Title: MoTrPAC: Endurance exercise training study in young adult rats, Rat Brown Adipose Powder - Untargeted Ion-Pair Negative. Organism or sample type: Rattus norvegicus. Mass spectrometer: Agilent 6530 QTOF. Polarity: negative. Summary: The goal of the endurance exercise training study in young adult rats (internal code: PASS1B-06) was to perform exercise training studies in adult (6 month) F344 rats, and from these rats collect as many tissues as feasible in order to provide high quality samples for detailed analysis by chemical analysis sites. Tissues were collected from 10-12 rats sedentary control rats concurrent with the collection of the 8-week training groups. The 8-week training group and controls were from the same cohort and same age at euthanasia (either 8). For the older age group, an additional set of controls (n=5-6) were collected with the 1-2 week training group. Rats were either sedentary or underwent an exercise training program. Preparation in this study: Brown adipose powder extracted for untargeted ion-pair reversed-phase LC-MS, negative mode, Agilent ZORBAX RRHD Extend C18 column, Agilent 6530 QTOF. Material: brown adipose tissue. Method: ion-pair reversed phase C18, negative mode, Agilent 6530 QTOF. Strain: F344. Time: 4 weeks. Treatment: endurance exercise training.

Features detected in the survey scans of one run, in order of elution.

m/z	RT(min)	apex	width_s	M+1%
472.055	2.31	3.1e3	27	-
556.974	2.31	2.8e3	6	-
554.054	2.32	2.3e3	13	-
464.038	2.34	4.5e3	30	-
599.142	2.34	3.2e3	18	-
289.080	2.34	3.0e3	15	-
395.096	2.34	2.8e3	5	-
776.207	2.34	2.6e3	12	-
424.140	2.34	2.5e3	15	-
465.145	2.36	4.3e3	10	-
517.139	2.36	3.6e3	21	-
218.111	2.36	3.6e3	11	-
534.212	2.36	3.2e3	7	-
665.303	2.37	1.0e4	9	-
306.051	2.37	9.8e3	14	19
417.065	2.37	8.6e3	9	-
388.053	2.37	8.4e3	25	-
549.215	2.37	5.6e3	10	42
246.029	2.37	5.2e3	13	-
371.188	2.37	4.9e3	10	-
576.160	2.37	4.8e3	11	-
836.352	2.37	4.7e3	7	-
659.285	2.37	4.1e3	8	-
759.260	2.37	3.6e3	8	-
601.353	2.37	2.9e3	5	-
747.210	2.37	2.9e3	7	-
729.238	2.37	2.7e3	8	-
188.046	2.37	2.7e3	6	-
248.023	2.37	2.7e3	12	-
608.181	2.37	2.6e3	7	-
245.068	2.37	2.5e3	10	-
381.136	2.37	2.4e3	9	-
462.131	2.37	2.3e3	8	-
607.292	2.39	1.0e4	7	35
454.215	2.39	9.7e3	7	26
588.114	2.39	8.4e3	7	29
595.338	2.39	7.8e3	7	29
136.108	2.39	7.8e3	10	-
612.202	2.39	7.7e3	10	40
423.083	2.39	7.4e3	11	27
277.084	2.39	7.0e3	9	-
119.036	2.39	6.3e3	3	-
435.038	2.39	5.9e3	9	-
760.368	2.39	5.8e3	7	33
383.143	2.39	4.8e3	8	-
452.209	2.39	4.7e3	7	-
748.415	2.39	4.4e3	6	-
524.265	2.39	4.3e3	9	-
453.196	2.39	4.2e3	10	-
748.327	2.39	3.9e3	5	-
605.286	2.39	3.8e3	7	-
456.120	2.39	3.7e3	11	-
595.231	2.39	3.1e3	10	-
702.288	2.39	3.1e3	7	-
599.266	2.39	3.0e3	6	-
446.193	2.39	2.9e3	5	-
883.434	2.39	2.8e3	5	-
696.274	2.39	2.7e3	8	-
528.198	2.39	2.6e3	9	-
913.444	2.39	2.5e3	5	-
441.257	2.39	2.4e3	7	-
680.268	2.39	2.4e3	6	-
752.345	2.39	2.3e3	4	-
606.275	2.39	2.3e3	7	-
736.376	2.41	1.2e4	7	43
754.348	2.41	1.1e4	6	28
742.395	2.41	9.4e3	7	35
671.322	2.41	8.6e3	8	32
683.276	2.41	8.4e3	8	31
536.219	2.41	7.4e3	8	-
570.142	2.41	6.5e3	9	42
310.151	2.41	5.6e3	8	-
118.929	2.41	5.4e3	13	-
889.453	2.41	5.3e3	7	46
110.025	2.41	5.2e3	13	-
907.426	2.41	5.1e3	7	-
765.278	2.41	4.7e3	9	-
299.138	2.41	4.6e3	7	-
895.472	2.41	4.6e3	5	-
689.295	2.41	4.6e3	8	40
818.379	2.41	4.5e3	7	38
741.191	2.41	4.1e3	7	-
535.111	2.41	4.0e3	14	39
677.256	2.41	4.0e3	6	-
594.133	2.41	3.8e3	8	50
288.181	2.41	3.7e3	6	-
714.246	2.41	3.6e3	8	-
432.032	2.41	3.6e3	8	-
730.358	2.41	3.4e3	5	-
901.404	2.41	3.3e3	5	-
576.283	2.41	3.2e3	5	-
200.056	2.41	3.0e3	13	-
437.036	2.41	3.0e3	8	-
317.101	2.41	3.0e3	14	-
753.328	2.41	2.9e3	9	-
410.082	2.41	2.9e3	6	-
564.179	2.41	2.7e3	6	-
1060.499	2.41	2.5e3	6	-
758.362	2.41	2.5e3	4	-
613.311	2.41	2.5e3	5	-
567.190	2.41	2.4e3	7	-
677.340	2.41	2.4e3	6	-
591.122	2.41	2.4e3	4	-
687.288	2.41	2.3e3	6	-
459.126	2.42	1.2e4	11	25
114.934	2.42	8.1e3	16	-
270.005	2.42	7.8e3	11	-
100.934	2.42	6.6e3	14	-
561.171	2.42	6.3e3	8	39
115.921	2.42	6.3e3	16	-
215.065	2.42	6.2e3	9	-
600.250	2.42	5.9e3	11	-
558.163	2.42	4.6e3	8	-
606.182	2.42	4.5e3	11	-
694.206	2.42	4.1e3	11	-
747.307	2.42	3.8e3	12	-
445.193	2.42	3.8e3	7	-
666.306	2.42	3.6e3	8	-
723.222	2.42	3.4e3	8	48
824.399	2.42	3.4e3	8	-
830.334	2.42	3.2e3	6	54
618.223	2.42	3.2e3	11	-
418.069	2.42	3.0e3	11	-
681.272	2.42	2.9e3	6	-
538.219	2.42	2.8e3	7	-
434.136	2.42	2.7e3	5	-
487.090	2.42	2.7e3	8	-
402.159	2.42	2.6e3	10	-
380.128	2.42	2.6e3	7	-
527.201	2.42	2.6e3	7	-
670.215	2.42	2.5e3	11	-
741.287	2.42	2.5e3	9	-
841.263	2.42	2.4e3	9	-
132.924	2.44	1.0e4	14	-
594.230	2.44	8.7e3	11	-
368.077	2.44	4.6e3	13	-
111.021	2.44	4.4e3	10	-
588.212	2.44	4.2e3	9	-
308.046	2.44	4.1e3	13	-
688.187	2.44	4.0e3	11	-
517.041	2.44	4.0e3	17	-
505.086	2.44	2.4e3	17	-
492.091	2.44	2.3e3	11	-
447.172	2.46	1.1e4	12	-
523.156	2.46	9.0e3	14	-
294.095	2.46	7.8e3	25	-
541.130	2.46	7.7e3	12	26
623.133	2.46	4.7e3	18	-
529.177	2.46	4.6e3	15	-
617.113	2.46	4.6e3	14	-
430.078	2.46	4.1e3	14	-
303.044	2.46	4.1e3	11	-
676.233	2.46	3.9e3	12	-
699.117	2.46	3.2e3	16	-
625.201	2.46	3.2e3	11	-
499.068	2.46	3.1e3	14	-
643.172	2.46	2.7e3	11	-
770.188	2.46	2.6e3	11	-
490.098	2.46	2.6e3	7	-
134.048	2.46	2.5e3	11	-
523.057	2.46	2.4e3	10	-
470.056	2.47	7.2e3	28	-
605.159	2.47	4.3e3	23	-
478.142	2.47	4.2e3	12	-
390.050	2.47	3.7e3	26	-
345.992	2.47	2.7e3	19	-
303.943	2.47	2.6e3	21	-
512.079	2.47	2.6e3	8	-
625.130	2.47	2.4e3	17	-
681.142	2.47	2.4e3	5	-
705.137	2.47	2.4e3	16	-
687.159	2.47	2.4e3	5	-
701.107	2.47	2.3e3	12	-
487.131	2.49	6.5e3	9	31
376.098	2.49	5.6e3	26	-
546.041	2.49	4.9e3	11	33
552.059	2.49	4.7e3	11	-
446.066	2.49	4.6e3	11	-
472.126	2.49	3.5e3	13	-
528.069	2.49	3.3e3	12	-
710.046	2.49	2.7e3	8	-
582.010	2.49	2.5e3	7	-
325.065	2.51	1.2e4	9	14
452.083	2.51	8.6e3	11	20
401.052	2.51	5.7e3	7	-
534.084	2.51	5.1e3	11	-
628.044	2.51	3.8e3	12	-
407.068	2.51	3.4e3	7	-
506.026	2.51	2.9e3	8	-
554.127	2.51	2.7e3	14	-
347.047	2.51	2.6e3	6	-
488.050	2.51	2.6e3	9	-
416.018	2.51	2.4e3	16	-
570.056	2.51	2.4e3	6	-
449.977	2.51	2.4e3	10	-
634.062	2.51	2.4e3	7	-
494.070	2.51	2.3e3	12	-
441.006	2.52	5.3e3	8	-
423.033	2.52	4.3e3	8	-
443.001	2.52	3.2e3	10	-
